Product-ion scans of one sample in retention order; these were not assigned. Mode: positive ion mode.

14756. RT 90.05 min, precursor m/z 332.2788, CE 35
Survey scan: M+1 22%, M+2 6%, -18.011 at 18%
121.0336 7
197.1465 11
219.1656 15
228.0171 13
229.0319 3
241.7285 6
245.1662 12
273.2456 17
275.0952 56
280.1032 11
286.9364 56
299.0599 17
305.6692 12
310.2065 6
315.2463 100
316.1904 10

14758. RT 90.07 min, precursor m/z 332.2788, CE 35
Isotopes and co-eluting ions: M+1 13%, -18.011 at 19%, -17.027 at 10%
141.1590 14
181.0778 20
183.1762 29
185.0086 35
211.1140 37
227.1847 19
239.1599 51
246.9710 20
255.2100 38
257.1884 31
279.2192 100
297.1918 16
315.1985 12

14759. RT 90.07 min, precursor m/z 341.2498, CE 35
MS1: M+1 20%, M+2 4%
173.0110 3
247.2603 5
295.2636 3
305.2869 4
323.2430 100

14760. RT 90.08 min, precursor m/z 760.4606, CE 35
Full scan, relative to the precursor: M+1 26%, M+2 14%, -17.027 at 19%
355.3729 2
373.2596 4
415.9510 5
636.8465 4
639.1618 19
655.5211 5
699.0406 4
714.8361 2
725.2009 3
743.2635 100

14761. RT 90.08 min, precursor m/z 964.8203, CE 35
472.4838 68
489.8423 21
580.9164 64
679.8114 36
759.3169 37
812.1235 27
914.1369 51
947.2491 100

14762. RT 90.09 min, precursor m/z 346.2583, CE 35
133.0721 12
139.0000 6
148.9813 5
154.8218 9
168.8972 15
172.8821 4
197.1932 11
203.1053 13
213.9905 5
227.0807 19
241.2436 9
242.2900 6
261.2855 5
279.3172 78
293.1493 8
297.0842 10
302.9581 5
310.2460 32
310.9687 13
314.9534 6
328.1885 100
328.9732 60

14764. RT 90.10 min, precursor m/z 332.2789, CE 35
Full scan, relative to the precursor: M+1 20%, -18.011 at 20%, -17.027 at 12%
120.8949 2
133.0312 9
135.0989 2
137.0039 3
150.1090 3
167.0081 10
185.0860 9
190.8571 3
195.0768 4
212.9243 5
223.1691 3
227.2653 54
233.1104 16
239.1855 16
241.0895 9
279.2370 100
283.1731 3
287.3607 5
296.1918 13
297.1577 18
301.1624 13
315.1342 33

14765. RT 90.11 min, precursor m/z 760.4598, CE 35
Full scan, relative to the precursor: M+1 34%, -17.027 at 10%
353.0974 2
373.1882 4
417.2313 3
419.4857 2
504.9386 2
639.2982 15
644.6305 3
699.3621 4
732.2442 4
739.8979 3
743.2484 100

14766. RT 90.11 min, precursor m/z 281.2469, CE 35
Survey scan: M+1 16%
95.0628 5
123.0812 3
132.9641 3
138.9783 3
141.0877 4
147.1053 4
154.9855 3
161.1567 5
169.0490 11
183.0985 7
197.1074 6
199.1806 3
205.0085 11
207.0536 3
211.1800 3
223.1626 6
235.2996 4
239.2516 21
245.2962 61
250.0280 5
253.0547 8
263.1200 100

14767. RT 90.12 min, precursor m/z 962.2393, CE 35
488.1561 63
552.8145 55
756.4114 63
775.5992 31
831.2283 88
888.1948 100

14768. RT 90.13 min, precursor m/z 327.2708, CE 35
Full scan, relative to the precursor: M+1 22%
130.0443 3
142.1436 2
184.1716 2
212.9857 3
214.1221 6
222.1661 2
228.0726 3
250.2585 8
279.0711 18
282.2307 4
297.1401 30
310.1920 100
310.9798 8

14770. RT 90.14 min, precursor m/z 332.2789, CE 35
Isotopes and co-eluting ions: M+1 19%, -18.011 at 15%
108.9785 14
112.8990 11
123.1537 17
153.1557 12
173.1896 12
183.0885 20
202.7746 11
212.9192 12
221.0136 33
227.2003 31
238.9269 18
241.1597 26
247.1545 20
256.2681 42
260.1528 10
270.9630 23
274.2869 10
279.2527 79
283.1409 83
313.9933 100
314.8062 53
323.2085 12

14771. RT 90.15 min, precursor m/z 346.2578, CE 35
110.9854 8
114.0554 5
119.0069 2
121.1063 20
137.1254 6
138.8500 2
145.1486 4
169.0444 32
178.9250 9
181.1890 7
206.9665 7
215.1601 3
223.2752 7
225.2407 8
245.9296 8
253.2339 4
266.9897 6
292.0241 11
293.3355 39
297.0327 20
328.2544 100
329.1062 24

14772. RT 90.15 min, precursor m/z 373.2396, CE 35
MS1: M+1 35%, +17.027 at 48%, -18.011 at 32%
175.1377 8
196.9839 5
211.0751 10
217.2479 7
236.2596 7
238.9881 5
243.0923 3
261.0584 6
265.1520 3
278.8466 5
281.1508 23
286.0585 3
287.2822 6
308.9720 4
326.8836 6
332.0740 5
337.1573 16
339.2593 3
341.9800 4
354.2311 11
355.2106 100
356.3110 4

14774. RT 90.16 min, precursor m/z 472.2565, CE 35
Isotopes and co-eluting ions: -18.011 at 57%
163.0791 10
176.8337 11
195.9676 9
225.2585 9
269.0693 14
295.3271 9
317.2838 11
318.1916 15
341.1392 12
349.0266 21
378.9956 17
404.8535 14
411.9484 15
419.2674 11
422.9055 11
425.7928 16
426.7075 13
430.9957 34
436.1527 18
453.3491 44
454.2617 100
455.2245 10

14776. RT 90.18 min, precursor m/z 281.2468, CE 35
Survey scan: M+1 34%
135.0537 4
136.9542 2
162.9838 6
167.0817 7
169.2039 3
183.1945 7
189.2170 19
203.1921 4
205.0008 15
221.1841 4
223.0753 8
236.8807 6
245.2792 31
250.1086 4
263.2192 100

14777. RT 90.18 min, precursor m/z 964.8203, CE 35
415.6949 35
800.7978 21
872.3309 80
872.9432 78
899.9280 32
947.7631 100

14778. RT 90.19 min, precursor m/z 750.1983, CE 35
448.4269 66
550.3918 62
556.5831 73
571.7134 53
579.7849 55
621.5356 36
639.9617 53
649.1620 100
656.6331 48
687.5209 47
695.5601 72
705.6932 23
726.3737 96
730.9501 63
731.9617 57
732.8185 73
748.4581 32

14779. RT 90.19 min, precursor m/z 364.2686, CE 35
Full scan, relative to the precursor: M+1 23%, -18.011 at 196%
127.0835 15
136.9596 15
151.0946 21
168.9360 9
172.8979 25
190.9339 14
194.0661 12
198.9035 11
210.0827 15
225.1399 30
265.0010 11
277.9984 14
305.3144 14
312.9910 14
315.9449 26
319.6877 43
320.3158 100
328.2393 20
333.1936 30
345.8905 70
346.8452 79
349.6966 11

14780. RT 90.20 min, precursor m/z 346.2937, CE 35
123.1341 7
154.9096 10
168.9356 7
177.0895 12
183.2184 15
209.1658 6
218.9935 7
223.1041 8
227.1885 26
239.1138 9
260.2560 6
275.2325 22
279.1892 56
286.3461 9
293.2905 9
295.3163 5
297.0916 6
304.8633 8
310.2232 42
315.0668 8
328.1020 100
328.9993 17

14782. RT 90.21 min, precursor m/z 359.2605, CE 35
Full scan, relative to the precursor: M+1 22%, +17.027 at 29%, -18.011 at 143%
187.1491 4
247.2969 2
265.3232 10
323.3258 4
341.2532 100

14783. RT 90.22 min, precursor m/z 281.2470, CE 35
109.0658 6
133.1152 3
135.0800 4
137.0065 6
151.0789 3
155.0249 6
160.9465 4
163.0091 6
169.0636 14
182.9635 10
189.1278 7
197.1043 3
203.2357 5
205.1155 15
206.9012 4
219.1686 6
221.1970 4
234.9856 5
239.1479 22
245.1586 44
245.7806 4
263.2068 100

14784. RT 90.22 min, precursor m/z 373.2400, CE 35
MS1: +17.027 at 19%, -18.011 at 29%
119.0630 8
150.9998 3
153.1187 5
173.0913 6
179.1175 4
197.2084 7
237.2433 6
243.2980 11
265.3201 12
273.3279 4
279.1873 28
281.2803 11
291.2923 4
315.3594 3
327.1021 4
337.3560 5
341.8316 8
345.2626 5
346.0299 6
354.7155 29
355.3422 100
357.2325 5

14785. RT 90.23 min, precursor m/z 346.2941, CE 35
151.1913 8
155.0296 14
181.2101 8
184.9898 11
209.1524 9
211.0283 9
223.2314 8
227.1145 33
239.2069 9
251.1575 12
255.2216 9
261.3110 11
275.2793 27
279.2974 100
293.3116 10
297.0974 32
310.1584 33
310.9489 25
315.2403 20
328.1343 85
328.9060 59
336.8400 11

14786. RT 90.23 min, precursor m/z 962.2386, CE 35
352.8246 32
565.5776 19
680.2946 19
808.7527 76
888.4771 45
944.4138 100
950.6921 10

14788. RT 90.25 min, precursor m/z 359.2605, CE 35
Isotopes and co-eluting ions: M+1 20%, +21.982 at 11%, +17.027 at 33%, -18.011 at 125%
247.1696 3
251.1992 32
265.2087 11
315.3053 4
323.2147 3
341.3008 100

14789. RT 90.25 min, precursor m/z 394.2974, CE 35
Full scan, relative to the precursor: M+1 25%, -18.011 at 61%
126.8441 15
138.8151 13
179.1653 12
196.0633 8
212.0088 21
251.0717 11
255.1147 8
289.3061 17
308.3617 20
321.9443 8
327.2768 60
335.2271 7
336.2214 42
341.1015 26
345.0818 53
351.0914 18
352.0192 41
359.3503 24
363.1397 23
376.1856 100
377.2946 32
384.7963 32

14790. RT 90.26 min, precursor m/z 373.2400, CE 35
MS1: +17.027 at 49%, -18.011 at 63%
168.9917 8
172.9630 5
197.2025 4
227.2425 5
231.1514 5
239.1420 6
241.1544 5
255.2803 3
265.3192 3
269.9010 3
276.3243 4
279.2782 20
281.1903 21
297.1426 9
298.8827 3
309.2978 4
327.3332 7
331.8143 3
337.3791 8
346.3811 5
355.1560 100
356.4061 3

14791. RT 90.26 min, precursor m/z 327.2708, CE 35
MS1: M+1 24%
213.0519 2
213.9407 4
249.0742 2
279.2181 27
282.2439 5
297.1118 28
310.1896 100
311.1068 9

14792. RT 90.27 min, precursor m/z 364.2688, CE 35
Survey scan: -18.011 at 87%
120.9870 41
133.1208 28
139.0388 63
143.1442 63
201.0389 35
219.9067 29
232.9856 21
256.0913 40
276.0970 26
280.1370 39
292.0179 21
297.2193 42
305.3700 71
312.3322 62
318.8897 62
320.3862 47
323.2014 52
326.7463 32
328.2305 100
333.0033 59
346.3622 99
347.1002 57

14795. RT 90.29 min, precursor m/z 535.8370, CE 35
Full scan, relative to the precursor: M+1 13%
258.9225 9
265.1152 62
267.2704 13
286.1357 12
290.3526 13
295.2593 12
312.2797 9
323.3656 4
334.0619 4
338.1788 7
382.9593 17
385.0563 100
436.3891 15
444.1372 18
448.5123 16
459.0965 6
491.6747 12
499.7382 24
501.7336 16
505.2858 13
517.3940 8
519.5555 17

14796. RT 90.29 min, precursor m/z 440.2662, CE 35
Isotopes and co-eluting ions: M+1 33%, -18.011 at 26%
156.9609 6
159.0029 8
163.0486 5
165.1730 5
172.9937 5
277.2404 9
306.2136 7
317.1298 12
346.2360 5
351.2746 10
353.0512 10
378.6690 7
380.9640 8
386.4626 13
389.1673 11
393.3538 9
404.7534 26
405.4869 5
410.1499 5
422.0417 100
423.3055 12
425.5059 10

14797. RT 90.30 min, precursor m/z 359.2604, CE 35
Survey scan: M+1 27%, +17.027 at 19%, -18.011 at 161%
247.2284 5
251.2891 33
265.2555 9
315.3907 3
323.2343 5
341.3080 100

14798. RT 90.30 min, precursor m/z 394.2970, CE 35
123.0325 12
134.9434 11
140.9331 9
169.0598 8
179.0086 7
219.2242 5
224.0184 6
254.0184 6
258.9928 17
259.7065 9
297.2619 6
306.0014 6
317.6674 8
324.6834 4
325.4039 16
327.0951 8
336.1998 11
340.8312 6
345.0537 12
353.2116 34
376.1936 100
377.0114 24

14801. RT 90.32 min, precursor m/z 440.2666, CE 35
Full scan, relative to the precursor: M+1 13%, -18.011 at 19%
130.9924 15
150.9874 6
170.9090 5
223.2372 7
245.2096 9
259.1092 4
268.7429 12
324.3455 5
346.1749 7
348.2130 5
353.3397 8
357.2773 9
366.0054 6
386.6628 10
394.2440 9
404.6600 16
409.2517 7
415.7439 10
421.1449 5
422.1736 100
423.1034 13
425.2647 22

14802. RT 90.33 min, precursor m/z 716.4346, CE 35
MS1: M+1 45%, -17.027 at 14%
225.1067 2
373.1527 6
417.3851 2
442.9910 2
593.3059 2
595.3763 12
697.7023 4
699.3405 100

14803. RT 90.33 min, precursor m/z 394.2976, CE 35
111.0690 6
146.9212 5
168.9884 5
191.0655 17
197.9644 4
203.8537 6
233.9915 15
265.2219 5
299.2134 3
309.2612 16
311.1209 10
338.7192 14
353.0616 57
358.0048 16
358.8264 22
362.7484 10
376.2213 100
377.2056 15
385.6844 5

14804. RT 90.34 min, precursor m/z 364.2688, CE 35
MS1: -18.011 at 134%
142.9129 15
155.1526 19
171.1737 14
175.0517 24
177.1144 15
194.0182 15
207.9797 26
209.1899 17
228.9428 16
236.1749 14
267.2858 16
291.1418 12
300.8512 21
304.1101 12
311.2761 22
314.1960 15
316.2063 12
319.2982 62
320.1132 26
333.0843 68
345.9815 100
346.8712 46

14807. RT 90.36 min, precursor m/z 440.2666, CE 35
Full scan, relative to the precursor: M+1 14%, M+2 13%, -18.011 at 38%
171.0202 11
176.9198 6
195.1331 5
215.1053 4
219.1235 6
225.2085 4
295.0549 6
339.2794 9
353.3055 5
357.0850 4
366.3468 7
368.3158 5
370.1116 5
386.7574 8
390.0571 6
399.0581 5
404.0025 8
405.0508 15
409.1876 6
421.1219 12
422.1948 100
425.4058 4

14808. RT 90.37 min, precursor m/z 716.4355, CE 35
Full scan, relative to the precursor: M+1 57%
373.2849 5
381.1826 2
417.1489 3
419.0789 4
488.8511 2
595.2217 12
655.3006 3
697.6005 5
698.7070 8
699.3532 100

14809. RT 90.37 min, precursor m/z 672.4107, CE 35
373.3860 4
417.2943 3
461.0578 3
489.3620 2
551.1531 11
637.1110 8
653.2204 8
654.6552 21
655.3257 100

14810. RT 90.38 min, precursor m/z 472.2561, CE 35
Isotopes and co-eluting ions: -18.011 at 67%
157.0406 35
173.1110 32
175.1207 21
215.1611 32
230.2325 14
240.0210 55
252.1479 28
257.2313 28
283.1733 37
311.3507 24
338.3759 19
377.1147 20
419.2453 39
423.0748 52
424.1098 76
428.1198 14
431.2976 22
443.9628 19
448.1634 23
453.4022 51
454.2631 100
455.1017 73

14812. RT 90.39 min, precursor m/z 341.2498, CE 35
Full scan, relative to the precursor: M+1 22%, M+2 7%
249.2447 3
301.3040 6
307.2528 8
324.3920 11
325.2752 100

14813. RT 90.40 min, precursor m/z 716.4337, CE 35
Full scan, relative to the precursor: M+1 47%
225.0654 2
368.2020 2
373.1575 6
489.2427 3
567.1998 2
595.1736 8
595.8287 3
674.7118 3
699.1678 100
699.7721 3

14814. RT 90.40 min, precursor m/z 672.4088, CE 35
309.0443 3
373.3947 2
417.1563 4
444.9351 2
551.2343 9
653.5142 7
655.2468 100

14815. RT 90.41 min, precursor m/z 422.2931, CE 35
131.0854 20
163.1142 10
175.1872 11
223.1276 15
239.1459 17
241.1675 11
251.1913 16
262.9240 21
265.2177 62
283.3037 12
330.1115 12
337.3407 46
351.2846 17
355.2845 56
357.2417 47
360.3740 12
369.4013 16
373.0502 60
386.7783 35
391.2622 20
404.2235 100
405.1967 53

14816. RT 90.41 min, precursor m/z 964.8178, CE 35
378.1427 100
591.5737 51
638.9122 19
642.3952 29
904.0433 8
911.3686 29
946.8362 38

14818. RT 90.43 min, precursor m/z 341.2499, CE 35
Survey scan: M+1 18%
187.1922 4
247.0997 6
305.2666 7
323.2868 100

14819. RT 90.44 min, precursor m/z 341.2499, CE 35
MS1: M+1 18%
249.3038 3
301.2779 2
307.3563 5
314.9904 4
324.3919 12
325.2780 100

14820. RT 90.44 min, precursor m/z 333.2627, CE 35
124.9393 4
141.0328 7
152.0168 9
155.9465 11
165.1471 21
174.9155 5
179.0816 7
191.0568 11
193.1660 6
205.0265 10
236.9431 8
259.8958 6
274.0359 5
280.3453 7
288.2073 12
290.9795 11
292.2642 7
297.2494 10
298.0102 8
302.0431 30
315.0439 100
315.9794 13

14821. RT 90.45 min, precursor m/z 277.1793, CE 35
235.1780 100
259.2724 2

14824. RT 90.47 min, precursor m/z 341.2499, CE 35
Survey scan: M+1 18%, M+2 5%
142.9417 5
169.1959 4
183.0958 2
187.1500 4
247.1795 5
323.2680 100

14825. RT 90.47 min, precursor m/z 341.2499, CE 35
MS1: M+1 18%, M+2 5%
301.1611 3
307.2798 8
325.2826 100

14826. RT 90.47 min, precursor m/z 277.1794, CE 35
235.1385 100
259.1138 4

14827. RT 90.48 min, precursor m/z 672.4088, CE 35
239.2041 3
265.2073 4
269.0615 4
313.1700 2
411.3976 3
504.4789 3
507.2707 4
550.9796 3
637.1397 6
653.4185 4
655.2937 100
670.6866 5

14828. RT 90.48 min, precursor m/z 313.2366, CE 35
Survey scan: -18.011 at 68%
120.8936 2
244.0838 2
259.0847 4
265.0742 6
269.8861 2
273.0197 4
279.1193 7
283.2332 3
296.0083 34
297.1902 100
305.2876 4

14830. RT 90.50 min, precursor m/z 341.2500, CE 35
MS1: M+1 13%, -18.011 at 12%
187.0968 5
247.1065 4
299.3112 4
305.2373 5
313.2629 3
323.3064 100

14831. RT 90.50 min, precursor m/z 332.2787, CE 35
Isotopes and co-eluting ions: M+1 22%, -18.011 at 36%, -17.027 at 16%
136.9869 14
140.9939 9
154.8749 12
165.0418 22
170.8501 9
183.0280 6
203.0714 6
221.2611 15
227.1887 27
233.8708 6
247.9351 17
263.3184 13
264.9810 6
267.8549 14
279.3505 100
283.1342 12
286.1143 11
296.7044 52
301.1275 7
314.0514 74
314.8914 68
316.0776 6

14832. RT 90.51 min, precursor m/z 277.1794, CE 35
235.1508 100
259.1449 2

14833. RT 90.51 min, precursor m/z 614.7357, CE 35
207.1308 17
267.2176 17
274.8809 47
357.8494 34
513.9179 51
536.8931 36
541.2551 52
553.4062 42
555.3228 23
572.4018 55
578.6845 13
580.9095 27
583.3557 93
596.1462 74
597.3275 100
613.1603 55

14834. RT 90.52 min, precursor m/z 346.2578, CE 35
105.0406 4
116.9371 7
131.0106 9
133.1274 5
149.0365 7
163.0907 7
165.0227 13
198.9636 5
225.1064 9
226.7545 6
237.1360 19
239.2686 7
266.8575 12
279.1674 54
285.9769 4
296.9882 20
297.8289 7
301.8221 5
310.1039 36
311.0049 8
328.0560 100
329.2220 52

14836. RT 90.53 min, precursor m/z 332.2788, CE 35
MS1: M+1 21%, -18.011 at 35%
149.1668 13
165.2003 8
171.1304 7
183.1986 7
184.9560 11
195.0101 7
223.1240 25
225.2607 7
238.2258 7
239.2885 29
243.1230 8
245.9883 19
261.1965 39
265.2151 23
279.3499 72
281.2085 18
283.1962 29
296.3409 11
297.1384 32
313.9721 64
314.8935 100
323.8870 8

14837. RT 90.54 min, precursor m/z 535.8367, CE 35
210.0259 25
221.1415 19
365.3340 16
382.8293 20
406.2209 41
407.1985 17
441.2537 76
446.1748 28
452.6817 30
454.0220 21
456.1856 22
464.2402 35
466.3513 46
475.3354 22
481.5679 24
489.2955 24
506.0549 23
508.3115 35
517.3511 100
518.5726 63
519.2407 38
520.1530 29

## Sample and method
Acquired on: LTQ-FT (Thermo Fisher Scientific)
Sample: blank injection
Study: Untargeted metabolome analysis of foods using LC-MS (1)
